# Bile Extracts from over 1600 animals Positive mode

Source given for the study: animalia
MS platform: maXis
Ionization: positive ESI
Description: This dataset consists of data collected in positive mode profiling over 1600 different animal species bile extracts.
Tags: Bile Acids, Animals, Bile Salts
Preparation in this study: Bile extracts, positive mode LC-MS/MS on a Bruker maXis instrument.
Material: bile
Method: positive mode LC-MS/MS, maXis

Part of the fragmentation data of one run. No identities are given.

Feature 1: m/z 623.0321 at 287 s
mass/charge:
287.9447 289.9425 290.9272 291.9351 331.9511 333.9490 351.9594 353.9554 373.9652 393.9695 413.9760 415.9707 455.9868 457.9838 475.9931 477.9903 478.9873 540.0070 541.0110 558.0156 623.0322
intensity:
4 7 4 4 12 5 7 4 4 20 15 13 19 6 22 42 6 100 13 32 100

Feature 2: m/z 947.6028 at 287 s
mass/charge:
339.2686 412.2831 430.2979 464.2816 465.2838 466.2819 482.2871 500.3010
intensity:
6 8 6 100 27 8 12 8

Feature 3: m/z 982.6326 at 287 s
mass/charge:
412.2822 429.2936 430.2979 447.3090 464.2818 465.2859 466.2827 482.2938 483.3029 500.3004 522.2872
intensity:
6 5 5 9 100 30 9 18 6 10 5

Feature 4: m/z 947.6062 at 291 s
mass/charge:
319.2393 337.2510 338.2517 373.2772 412.2857 413.2849 426.2977 427.3025 428.2988 430.2958 431.2954 444.3089 445.3098 446.3167 448.3013 449.3078 462.3167 463.3080 464.2830 465.2824 466.3258 470.2880 471.2896 480.3329 481.3317 482.2915 502.3135 503.3219 544.2666
intensity:
8 28 5 4 22 8 100 32 6 20 5 51 12 5 30 6 16 6 29 10 6 23 4 24 8 5 20 7 4

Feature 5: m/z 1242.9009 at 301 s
mass/charge:
355.2620 356.2654 373.2722 374.2769 391.2846 426.3199 427.3236 431.2761 799.5737 817.5836 818.5862 819.5901 834.6110 839.5674
intensity:
28 7 75 18 11 100 25 14 7 45 25 7 6 6

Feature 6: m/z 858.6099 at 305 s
mass/charge:
158.0817 255.2084 339.2658 355.2615 373.2623 399.3269 412.2794 413.2855 414.2977 415.3015 416.3014 430.2922 431.3027 432.3101 433.3143 448.3065 450.3144
intensity:
6 6 9 15 7 5 12 6 100 31 5 12 5 24 7 5 5

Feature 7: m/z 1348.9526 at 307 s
mass/charge:
414.2983 415.3014 432.3089 433.3125 450.3191 451.3226 452.3260 899.6348 900.6384
intensity:
33 9 32 9 100 31 5 22 13

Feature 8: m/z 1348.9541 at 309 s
mass/charge:
414.2986 415.3021 432.3090 433.3127 450.3197 451.3229 452.3250 899.6369 900.6379
intensity:
35 10 34 9 100 29 4 11 7

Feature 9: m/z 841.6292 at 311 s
mass/charge:
321.2576 339.2682 356.2921 357.2964 374.3038 392.3136 414.2981 415.3012 416.3029 432.3091 433.3101 450.3194 451.3224
intensity:
5 18 52 13 8 6 100 27 4 20 5 12 4

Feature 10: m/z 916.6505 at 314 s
mass/charge:
339.2648 414.2981 415.3016 416.3058 432.3090 433.3132 450.3190 451.3215
intensity:
7 100 31 5 29 8 23 5

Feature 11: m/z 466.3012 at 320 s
mass/charge:
107.0839 119.0861 126.0194 135.1152 145.0983 147.1167 158.0801 159.1178 161.1321 184.0716 185.0787 185.1318 187.1490 199.1490 200.1492 201.1616 209.1300 211.1490 213.1628 215.1842 225.1624 227.1430 227.1790 229.1588 231.1670 239.1785 241.1962 319.2386 337.2484 338.2555 339.2618 412.2799 413.2854 414.2970 427.2968 466.2984
intensity:
9 12 14 10 11 9 15 8 8 100 7 7 11 18 7 10 21 11 19 7 12 19 12 10 8 8 9 16 33 7 12 38 10 15 7 9

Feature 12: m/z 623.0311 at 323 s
mass/charge:
289.9398 290.9289 291.9328 331.9514 333.9521 351.9594 353.9597 373.9680 393.9699 413.9748 415.9718 416.9642 455.9860 456.9799 457.9826 475.9926 477.9890 478.9869 540.0062 540.9875 541.0058 558.0194 559.0190 623.0341
intensity:
5 6 4 15 4 8 5 6 23 14 13 4 18 4 6 24 36 6 100 7 8 31 6 90

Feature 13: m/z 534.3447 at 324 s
mass/charge:
109.0995 133.0929 145.1005 149.1368 157.0987 159.1137 161.1350 163.1454 173.1270 184.0738 201.1642 203.1832 213.1658 215.1747 225.1674 227.1434 254.1860 255.2098 257.2278 271.2373 281.2232 337.2474 365.3161 366.2938 366.3291 383.3326 384.3306 401.3400 402.3524 439.3229 462.2652 463.2809 464.2917 481.2879 532.3315 532.3808
intensity:
10 9 11 9 19 8 10 9 10 51 20 11 16 9 9 16 9 15 9 8 12 13 84 9 18 100 36 21 9 11 25 40 12 11 12 9

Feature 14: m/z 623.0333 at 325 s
mass/charge:
255.2084 269.9339 287.9450 289.9467 331.9543 351.9613 352.9450 373.9697 393.9720 395.9660 413.9736 415.9732 416.9560 455.9897 457.9772 475.9888 477.9890 478.9803 494.0039 540.0070 541.0078 558.0174 623.0334
intensity:
10 4 5 6 13 9 4 6 20 5 13 14 4 18 4 21 37 5 5 98 11 31 100

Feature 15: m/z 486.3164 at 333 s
mass/charge:
104.1067 107.0784 119.0844 131.0776 157.0958 159.1195 171.1222 173.1304 175.1462 177.1607 183.1153 184.0700 185.0416 185.0665 185.1325 187.1441 199.1519 207.1365 211.1332 213.1525 227.1349 227.1831 229.1568 239.1826 337.2432 385.3423 412.2875 413.2665 413.3033 440.2968 467.3344 470.2448 470.2892 483.2858 484.3113 486.3172
intensity:
2 2 2 3 2 4 3 3 2 2 2 11 2 4 3 5 2 2 2 3 2 2 2 2 2 2 3 3 2 2 3 2 3 3 12 100

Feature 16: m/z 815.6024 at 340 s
mass/charge:
319.2422 337.2512 357.2760 369.2766 370.2810 387.2862 388.2909
intensity:
4 10 5 100 27 44 11

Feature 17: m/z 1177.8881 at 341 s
mass/charge:
339.2642 357.2765 358.2797 375.2875 376.2900 785.5914
intensity:
6 100 28 20 6 6

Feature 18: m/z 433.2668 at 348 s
mass/charge:
95.0787 105.0688 119.0843 121.0986 133.0933 135.1133 137.0426 145.0992 147.1174 148.1196 159.1138 161.1310 173.1311 175.1535 187.1452 189.1602 199.1478 201.1617 203.1361 211.1480 213.1643 214.1595 215.1479 215.1792 217.1930 227.1858 243.2078 255.1995 289.2131 397.1729 397.3071 398.3131 415.2739 415.3160 431.2823 433.2661
intensity:
5 5 7 5 4 4 3 5 6 4 6 10 4 6 6 4 4 10 4 4 10 5 5 5 4 4 4 4 4 4 12 5 4 7 10 100

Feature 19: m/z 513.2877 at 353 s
mass/charge:
104.1049 107.0851 135.1115 147.1155 149.1297 159.1139 161.1292 173.1329 255.2090 256.2126 257.2174 273.2180 274.2249
intensity:
6 4 4 15 4 6 11 10 100 23 4 54 14

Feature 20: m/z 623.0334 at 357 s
mass/charge:
125.9902 155.0357 245.9362 255.2085 256.2106 273.2180 287.9522 289.9414 290.9230 291.9288 331.9532 351.9595 353.9544 391.9731 393.9727 413.9749 415.9713 455.9869 457.9743 475.9908 477.9894 478.9889 539.9119 540.0071 541.0097 558.0172 623.0300
intensity:
5 5 5 22 6 5 4 9 6 5 11 13 5 6 23 12 16 20 8 23 47 6 5 100 14 35 93

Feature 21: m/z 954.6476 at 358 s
mass/charge:
104.1056 184.0756 185.0755 282.2710 337.2535 339.2704 395.2786 412.2840 414.2962 415.3028 459.1996 459.2443 460.2444 485.2591 486.2577 488.3164 496.3245 505.2544 505.2825 518.3214 519.1934 519.3214 520.3207 522.2527 522.3535 523.3566 544.2112 544.2486 544.3337 545.2719 545.3398 561.2648 591.3286 595.3260 630.8858 766.5063
intensity:
43 71 6 5 7 5 7 10 11 7 6 45 11 37 6 8 7 9 8 100 6 45 10 7 15 12 7 10 35 7 10 6 6 5 6 6

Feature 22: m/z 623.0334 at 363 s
mass/charge:
245.9321 248.9814 274.9380 287.9464 288.9305 289.9401 290.9303 292.9246 309.9491 329.9634 331.9513 333.9438 349.9618 351.9589 353.9543 373.9681 391.9643 393.9669 395.9633 411.9811 413.9775 415.9702 416.9709 455.9876 457.9802 475.9952 476.9955 477.9897 478.9731 493.9993 539.9077 540.0068 540.9999 558.0208 559.0042 623.0325
intensity:
6 5 4 5 4 7 5 4 5 4 12 4 4 12 4 5 4 19 4 4 18 16 6 24 9 17 4 43 7 4 6 82 12 28 5 100

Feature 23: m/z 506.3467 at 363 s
mass/charge:
98.0924 104.1039 107.0836 109.0981 123.1152 124.9972 140.0636 147.1133 169.1107 177.1346 184.0724 185.0780 187.1489 199.1477 213.1655 215.1836 227.1752 229.1603 231.1698 243.2048 306.2102 321.2569 333.3014 339.2150 339.2486 339.2749 340.2741 414.3030 415.3032 445.2527 445.2702 446.2781 504.2798 504.3404 504.3975 506.3517
intensity:
5 18 8 6 6 14 5 7 5 6 100 7 7 6 7 12 5 8 5 7 6 7 5 7 9 13 9 20 8 16 17 6 5 11 5 5

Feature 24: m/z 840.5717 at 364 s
mass/charge:
104.1046 485.2621 486.2669 544.3345 545.3378 546.3388
intensity:
37 94 21 100 30 5

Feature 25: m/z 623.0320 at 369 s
mass/charge:
245.9324 269.9339 287.9465 289.9442 290.9264 329.9560 331.9492 351.9584 373.9602 393.9688 413.9754 415.9699 455.9841 457.9911 475.9417 475.9914 477.9850 478.9962 540.0078 541.0063 558.0159 623.0350
intensity:
4 7 6 13 4 7 11 9 4 27 15 17 22 9 4 25 33 6 100 13 33 89

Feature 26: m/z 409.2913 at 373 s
mass/charge:
95.0857 97.1010 101.0622 107.0854 109.0597 131.0525 145.0815 147.1167 149.1296 161.1370 171.1152 184.0728 206.9419 213.1609 214.9744 215.1785 223.1331 224.1365 231.1674 257.1509 323.1648 343.2165 347.2347 362.2767 363.2914 371.2546 382.1948 407.2765 409.2870
intensity:
6 9 5 5 6 5 5 5 5 7 6 9 4 8 5 6 11 5 5 5 5 8 5 7 6 6 7 5 100

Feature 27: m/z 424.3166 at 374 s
mass/charge:
109.1011 124.0302 145.0991 159.1157 161.1493 164.9827 173.0977 182.1206 184.0720 199.1128 201.1638 203.0896 206.1305 213.1642 215.1661 254.2118 267.1656 337.1500 337.2025 338.2037 346.2463 355.1591 355.2045 369.2513 376.2581 377.2582 378.2776 379.2839 387.1860 394.2759 396.2897 397.2948 404.3207 422.2368 422.2910 424.3183
intensity:
5 4 6 6 4 3 4 4 7 4 3 3 4 4 6 4 5 3 19 5 7 5 4 3 26 5 16 5 6 5 21 9 4 5 6 100

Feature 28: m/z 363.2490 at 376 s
mass/charge:
106.0410 132.0830 143.0786 145.0941 147.9916 159.1066 161.0949 183.1123 184.0694 185.0154 201.1339 214.1224 215.0439 216.1236 234.1608 259.1336 269.1862 275.1897 281.1953 300.2127 301.2340 304.2220 318.1505 318.2467 319.2422 321.2451 328.2322 344.2303 345.2567 346.2432 347.2419 347.3477 361.1951 363.2441
intensity:
8 5 6 8 5 5 7 5 5 5 6 5 7 5 7 5 6 5 8 7 5 6 5 6 11 7 7 13 9 100 20 5 5 24

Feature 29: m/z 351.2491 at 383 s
mass/charge:
137.1258 149.0240 184.0785 193.1094 202.1270 204.1334 206.1088 230.1975 264.2553 271.0863 274.1785 276.1556 276.1906 278.1866 285.9934 286.1539 304.1868 305.1974 310.2632 315.0382 319.2267 336.3110 337.2096 351.2493
intensity:
2 3 5 1 2 2 2 2 3 2 1 1 4 1 1 2 12 3 2 2 2 1 1 100

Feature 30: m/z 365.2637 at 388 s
mass/charge:
95.0808 100.1123 107.0848 114.1251 119.0785 121.1027 126.0196 126.0614 126.0992 141.0739 159.1188 173.1363 215.1001 219.1516 228.1198 234.1479 249.2010 262.2404 270.1790 284.1654 302.1459 309.2793 318.2594 328.2142 329.2339 346.2382 347.2582 363.2097 363.2531 365.2671
intensity:
7 8 8 4 4 4 20 4 4 4 5 7 4 4 4 4 5 4 4 4 4 29 4 7 4 10 4 4 22 100
